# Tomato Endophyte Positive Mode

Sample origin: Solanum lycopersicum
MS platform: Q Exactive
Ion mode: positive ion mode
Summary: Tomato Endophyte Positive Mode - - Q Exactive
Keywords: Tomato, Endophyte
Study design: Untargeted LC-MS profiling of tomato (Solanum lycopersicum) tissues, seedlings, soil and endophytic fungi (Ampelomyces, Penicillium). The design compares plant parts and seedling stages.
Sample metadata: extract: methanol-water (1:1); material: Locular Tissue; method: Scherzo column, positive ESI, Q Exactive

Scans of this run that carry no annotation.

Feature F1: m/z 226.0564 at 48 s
226.056	9
221.051	3
220.982	100
219.985	2
208.046	1
203.040	12
202.971	9
192.987	50
191.990	2
185.030	8
174.976	3
164.992	23
157.035	4
155.007	14
146.981	1
136.997	20
136.000	1
118.986	1

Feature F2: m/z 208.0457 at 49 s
208.046	20
203.040	23
190.035	3
185.030	100
175.045	1
173.030	2
167.019	7
157.035	7
143.019	1

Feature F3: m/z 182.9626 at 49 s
181.005	1
173.030	11
172.978	7
163.046	1
162.994	100
155.020	2
154.035	1
153.010	60
145.035	5
144.983	7
134.999	98
131.019	2
116.988	7
105.003	5
103.024	1
98.977	1
86.993	2

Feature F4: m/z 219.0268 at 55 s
200.973	23
190.989	100
172.978	5
162.994	36
153.010	16
147.113	2
147.014	3
144.984	2
134.999	27
131.019	3
130.086	3
129.103	2
84.960	12
84.081	6

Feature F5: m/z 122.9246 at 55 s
122.924	10
118.035	36
100.025	100
94.930	10
82.014	27

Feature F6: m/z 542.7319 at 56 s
290.847	19
206.886	61
122.925	100

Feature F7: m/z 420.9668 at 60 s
337.065	3
337.005	14
336.844	9
253.047	18
253.025	2
252.883	15
251.031	10
223.025	30
122.925	100

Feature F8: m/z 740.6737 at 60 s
569.268	1
404.828	5
336.845	4
320.866	52
290.847	19
236.905	19
206.886	32
122.925	100

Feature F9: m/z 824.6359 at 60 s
569.266	1
488.789	2
404.829	9
374.809	1
336.844	5
320.866	40
290.847	31
251.031	1
236.905	19
206.886	35
122.925	100

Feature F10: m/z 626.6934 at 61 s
290.847	39
223.025	3
206.886	55
122.925	100

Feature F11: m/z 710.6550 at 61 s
374.809	2
290.847	50
206.886	56
122.925	100

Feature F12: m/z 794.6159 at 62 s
458.771	4
374.809	4
290.847	59
206.886	58
122.925	100

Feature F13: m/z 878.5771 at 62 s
458.770	10
374.810	7
290.847	80
269.945	1
251.031	2
231.989	4
212.843	2
206.886	69
179.983	7
122.925	100

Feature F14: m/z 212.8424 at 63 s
212.842	100
196.048	36
195.064	5
152.071	2
145.116	1
141.862	1
124.076	1
110.072	2

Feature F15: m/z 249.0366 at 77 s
230.175	5
221.051	8
189.025	9
177.024	9
173.030	26
161.030	10
159.014	10
155.019	19
150.058	20
147.014	37
143.019	10
133.031	6
131.019	11
129.003	15
119.019	12
104.053	12
72.081	100
70.066	5

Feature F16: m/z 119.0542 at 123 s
110.049	5
101.036	1
92.031	15
91.054	100
83.026	11
73.065	2

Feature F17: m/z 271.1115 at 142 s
271.112	17
208.997	2
190.986	1
183.066	2
166.087	3
139.065	3
138.069	10
138.061	6
137.067	90
136.062	100
127.039	2
112.087	1
110.071	3
97.028	2
85.029	2
84.081	1
70.066	4

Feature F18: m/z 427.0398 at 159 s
337.007	16
323.028	15
293.018	87
269.019	12
251.008	40
232.997	39
220.997	66
219.018	19
202.986	53
184.976	27
178.986	29
177.007	91
160.976	26
158.997	100
142.965	17
134.997	34
116.986	61
98.975	69

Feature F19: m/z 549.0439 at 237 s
398.043	4
375.028	100
357.017	66
300.990	23
296.995	7
282.980	39
264.969	11
240.970	4
217.039	3
201.007	9
182.997	5
162.992	6
161.012	11
149.012	9
144.981	4
143.002	6
98.975	4
84.960	4

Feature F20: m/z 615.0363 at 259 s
423.009	38
404.998	43
361.008	7
317.018	13
267.002	27
248.992	28
223.013	35
205.002	50
186.992	24
179.023	14
177.007	10
162.992	12
161.012	100
143.002	37
134.997	20
124.991	6
116.986	10
84.960	16

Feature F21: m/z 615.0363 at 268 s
423.009	39
404.998	45
361.009	8
317.019	12
267.002	26
248.992	29
223.013	35
205.002	49
186.992	23
179.023	13
177.007	9
162.992	10
161.012	100
143.002	40
134.997	20
116.986	9
85.029	8
84.960	13

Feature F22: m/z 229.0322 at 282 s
229.032	12
201.123	1
141.103	1
116.071	2
86.097	3
70.066	100

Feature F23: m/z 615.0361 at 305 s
423.009	40
404.998	44
361.008	8
317.018	13
267.002	28
248.992	29
223.013	37
205.002	54
186.992	23
179.023	14
177.007	9
162.992	13
161.012	100
143.002	39
134.997	20
124.991	7
116.986	9
84.960	17

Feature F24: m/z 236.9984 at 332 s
236.998	26
219.066	4
192.066	100
191.070	4
166.087	27
164.071	5
156.987	5
148.076	14
147.068	8
147.003	8
146.060	8
132.987	85
120.081	39
118.065	5
108.045	4
103.013	19
84.045	5
81.034	4

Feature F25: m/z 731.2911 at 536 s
731.291	22
699.268	8
574.217	85
542.191	100
527.165	4
516.211	26
514.196	16
498.201	13
484.183	5
483.178	8
470.208	9
455.180	5
389.111	7
367.130	6
345.121	5
339.135	10
331.105	6
317.090	6

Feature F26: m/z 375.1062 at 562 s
375.107	31
349.119	12
331.108	4
325.118	4
307.106	100
289.095	20
243.102	4
237.028	19
219.018	13
177.007	5
161.013	4
158.997	9
143.002	4
127.039	10
116.986	15
109.029	4
98.976	28
81.034	4

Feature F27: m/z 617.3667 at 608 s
617.367	100
599.356	19
335.192	2
317.179	5
300.990	1
293.211	1
282.979	4
264.969	2
201.007	2
182.997	1
179.049	2
162.991	1
162.022	1
161.012	2
143.002	1
116.986	1
98.975	1
84.960	1

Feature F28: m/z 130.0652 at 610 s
130.065	38
113.964	3
112.076	1
103.054	1
87.004	8
84.081	3
84.045	100

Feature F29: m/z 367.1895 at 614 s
349.168	2
275.201	3
252.091	2
247.086	37
232.097	5
229.075	67
222.113	100
217.075	7
211.064	4
204.102	11
201.080	2
199.065	6
180.066	12
166.050	42
121.101	2
107.086	2
95.049	3
81.070	2

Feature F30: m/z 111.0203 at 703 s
111.021	1
106.015	3
102.956	1
100.012	1
98.962	1
98.007	2
97.010	69
93.070	3
91.054	1
89.002	2
88.004	100
87.004	6
83.086	1
83.049	5
78.999	2

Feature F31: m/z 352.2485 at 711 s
352.251	100
334.238	17
310.238	16
293.211	42
292.227	52
278.220	21
180.147	26
179.143	25
151.112	33
135.117	16
121.101	16
107.086	18
99.081	22
95.086	27
93.070	27
81.070	32
79.055	21
71.086	28

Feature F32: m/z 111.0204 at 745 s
106.015	4
102.957	2
100.012	1
99.014	1
98.961	1
98.007	2
97.010	66
93.070	3
91.055	1
90.948	1
89.002	3
88.004	100
87.004	8
83.086	1
83.049	4
78.999	2
72.938	1

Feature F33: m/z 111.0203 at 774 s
106.015	4
102.956	2
100.011	1
99.013	1
98.961	1
98.007	2
97.010	70
96.009	1
93.070	3
91.054	1
90.948	1
89.002	2
88.004	100
87.004	11
83.049	4
78.999	2

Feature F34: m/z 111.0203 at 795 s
106.015	4
102.957	2
100.012	1
99.013	2
98.961	1
98.007	2
97.010	66
96.009	2
95.049	2
93.070	4
91.054	2
89.002	3
88.004	100
87.004	13
83.086	1
83.049	5
78.999	2
70.066	2

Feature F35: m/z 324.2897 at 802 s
324.292	100
307.261	18
306.279	22
245.226	20
133.101	20
123.117	9
123.081	19
121.101	20
119.086	9
109.102	43
107.086	22
97.101	27
95.086	87
93.070	28
91.054	8
83.086	23
81.070	96
79.055	22

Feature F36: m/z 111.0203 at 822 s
106.015	3
102.956	2
99.014	1
98.962	1
98.007	1
97.010	70
96.009	2
95.049	1
93.070	4
91.054	1
90.948	1
89.002	2
88.004	100
87.004	12
83.049	4
78.999	2
72.937	1
70.066	2

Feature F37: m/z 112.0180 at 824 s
107.013	5
104.952	2
100.012	2
98.007	81
97.010	7
95.049	1
94.065	2
89.002	100
88.953	2
88.004	9
84.081	12
84.045	2
79.997	2
70.942	2
70.066	4

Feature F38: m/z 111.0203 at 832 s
111.020	1
106.015	4
102.957	2
99.014	2
98.007	2
97.010	73
96.009	2
93.070	5
91.054	2
90.948	2
89.002	4
88.004	100
87.004	15
83.086	1
83.049	5
78.999	2
72.937	2
70.066	4

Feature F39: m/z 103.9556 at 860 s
87.044	100
86.097	7
86.060	23

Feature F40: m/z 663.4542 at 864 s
663.452	5
607.392	23
551.416	1
551.330	52
495.267	85
447.350	2
439.204	73
383.141	58
328.082	1
327.078	100
251.047	8
147.117	4

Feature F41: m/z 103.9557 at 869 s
87.044	100
86.097	3
86.060	16
71.036	2

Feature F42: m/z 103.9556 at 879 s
87.044	100
86.060	22

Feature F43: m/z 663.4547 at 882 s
607.390	44
551.329	59
495.266	100
439.204	92
383.141	65
347.039	7
327.077	88
180.066	5
150.949	5
144.090	4
80.005	4
70.969	4

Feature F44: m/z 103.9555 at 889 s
92.081	4
87.044	100
86.060	20

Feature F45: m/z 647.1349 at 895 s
557.425	6
419.884	6
357.044	12
331.065	100
291.070	20
289.053	8
249.062	18
202.007	39
201.883	6
183.996	22
159.996	7
117.987	8

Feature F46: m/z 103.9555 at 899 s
87.044	100
86.060	9
84.338	4
72.454	4
70.553	4

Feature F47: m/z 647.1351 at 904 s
466.426	4
410.327	4
357.043	31
331.064	100
325.748	4
305.811	4
291.070	6
289.053	5
249.061	15
202.007	32
183.996	22
159.996	5
135.055	4
117.988	14
71.053	3

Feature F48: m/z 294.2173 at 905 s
294.217	100
249.160	56
221.165	21
125.071	34

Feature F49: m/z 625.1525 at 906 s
335.062	29
291.072	16
249.061	100

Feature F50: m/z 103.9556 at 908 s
87.044	100
86.060	17

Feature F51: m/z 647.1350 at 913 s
517.147	8
479.860	4
357.043	34
355.687	3
332.202	3
331.064	100
315.846	3
291.072	7
249.061	6
202.007	15
197.000	3
183.996	14
159.997	5
151.974	3
117.988	15
117.064	4

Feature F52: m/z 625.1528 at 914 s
506.884	1
335.062	25
291.072	16
249.061	100

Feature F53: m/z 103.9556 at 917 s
103.956	5
87.044	100
86.060	23

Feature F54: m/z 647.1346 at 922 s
517.146	8
357.044	47
331.064	100
330.876	4
291.072	18
273.286	5
249.062	7
202.007	30
183.996	9
76.956	4

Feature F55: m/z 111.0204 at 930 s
106.015	3
102.956	1
100.011	2
98.962	1
98.007	2
97.010	70
89.002	2
88.004	100
87.004	2
84.946	1
79.018	1
78.999	2

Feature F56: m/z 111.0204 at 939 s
106.015	3
102.957	2
100.011	2
98.007	3
97.010	71
93.070	1
89.002	2
88.953	1
88.004	100
87.004	6
84.045	1
83.060	2
83.049	14
82.053	2
79.018	3
78.999	2
70.942	1

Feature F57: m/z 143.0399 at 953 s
138.035	2
125.024	7
120.981	1
120.024	100
118.968	2
116.972	1
102.970	1
102.013	5
98.060	2
97.029	4
97.008	47
88.023	1
84.960	2
79.018	1
78.997	6
